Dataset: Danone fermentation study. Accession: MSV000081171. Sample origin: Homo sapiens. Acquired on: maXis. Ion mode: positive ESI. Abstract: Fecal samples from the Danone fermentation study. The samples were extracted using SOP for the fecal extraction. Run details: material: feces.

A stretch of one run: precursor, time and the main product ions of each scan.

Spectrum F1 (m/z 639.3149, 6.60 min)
**Abundant [33-100%]** 325.1986, 337.1054
**Less abundant [8-33%]** 326.2040, 338.1069
**Low abundance [0-8%]** 133.0863, 637.4151, 459.2790, 341.1702

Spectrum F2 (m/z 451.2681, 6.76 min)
**Abundant [33-100%]** 451.2697
**Less abundant [8-33%]** 435.3728, 449.2890, 139.0317, 163.1140, 279.0520, 89.0577
**Low abundance [0-8%]** 133.0827, 157.1252, 193.0836, 319.1742, 354.8694, 233.1520, 250.8511

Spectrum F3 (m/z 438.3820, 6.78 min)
**Abundant [33-100%]** 421.3493
**Less abundant [8-33%]** 239.1478, 89.0604, 133.0857, 177.1132, 422.3539, 438.3818
**Low abundance [0-8%]** 86.1053, 99.1184, 127.1531, 311.1122, 134.0974, 164.1047, 201.1628

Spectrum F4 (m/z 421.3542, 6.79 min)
**Abundant [33-100%]** 239.1493, 89.0596, 421.3539, 133.0855
**Less abundant [8-33%]** 177.1098, 180.9882, 240.1527, 97.0986, 337.1036
**Low abundance [0-8%]** 183.2150, 237.0574, 271.2658, 117.0921, 134.0895

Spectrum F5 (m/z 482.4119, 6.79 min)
**Abundant [33-100%]** 465.3785, 283.1727, 89.0605
**Less abundant [8-33%]** 466.3740, 176.8786, 467.3856, 465.3250, 479.8220, 258.1577, 133.0880, 100.1224, 366.1636, 85.1027, 391.1787

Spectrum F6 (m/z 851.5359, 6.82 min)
**Abundant [33-100%]** 851.5317, 807.9968
**Less abundant [8-33%]** 809.0063, 805.5168, 675.9931, 524.0038, 849.6129, 847.5843, 337.1175, 694.0073
**Low abundance [0-8%]** 180.0956, 629.3907, 760.5414, 848.5812

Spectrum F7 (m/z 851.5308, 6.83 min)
**Abundant [33-100%]** 851.5348, 808.0001
**Less abundant [8-33%]** 805.5328, 337.1052, 365.1446
**Low abundance [0-8%]** 635.9619, 848.5981, 848.6394, 314.9012, 652.5812, 408.1987, 560.3947, 805.2264, 847.6091

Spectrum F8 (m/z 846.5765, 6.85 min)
**Abundant [33-100%]** 846.5806, 87.0440, 808.0018, 133.0836
**Less abundant [8-33%]** 560.3448, 809.0088, 817.6148, 676.0089, 714.6620, 145.0887, 576.3710, 164.9326, 231.1747, 359.9371

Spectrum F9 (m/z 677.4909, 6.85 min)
**Abundant [33-100%]** 365.1350, 337.1061
**Less abundant [8-33%]** 677.4839, 366.1401, 338.1097, 631.3941, 397.3444
**Low abundance [0-8%]** 398.3512, 366.1107, 369.2315, 105.0363, 479.0816, 250.9559, 399.3466

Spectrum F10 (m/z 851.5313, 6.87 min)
**Abundant [33-100%]** 851.5356
**Less abundant [8-33%]** 807.9896, 805.5269, 496.3405, 823.5317, 809.0053
**Low abundance [0-8%]** 565.3344, 381.2547, 129.0709, 261.1718, 649.4208, 750.9412, 500.7641, 184.0741

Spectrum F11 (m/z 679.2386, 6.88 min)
**Abundant [33-100%]** 365.1369, 337.1054
**Less abundant [8-33%]** 677.4794, 366.1421, 338.1109
**Low abundance [0-8%]** 677.4175, 367.1400, 366.1112, 336.9523, 383.8600, 302.3058, 480.0966, 548.7539, 178.0177

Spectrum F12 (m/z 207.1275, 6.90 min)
**Abundant [33-100%]** 207.1249, 165.1124
**Less abundant [8-33%]** 148.0853, 166.1020
**Low abundance [0-8%]** 189.1258, 84.0435, 149.0888, 167.0672, 167.1039
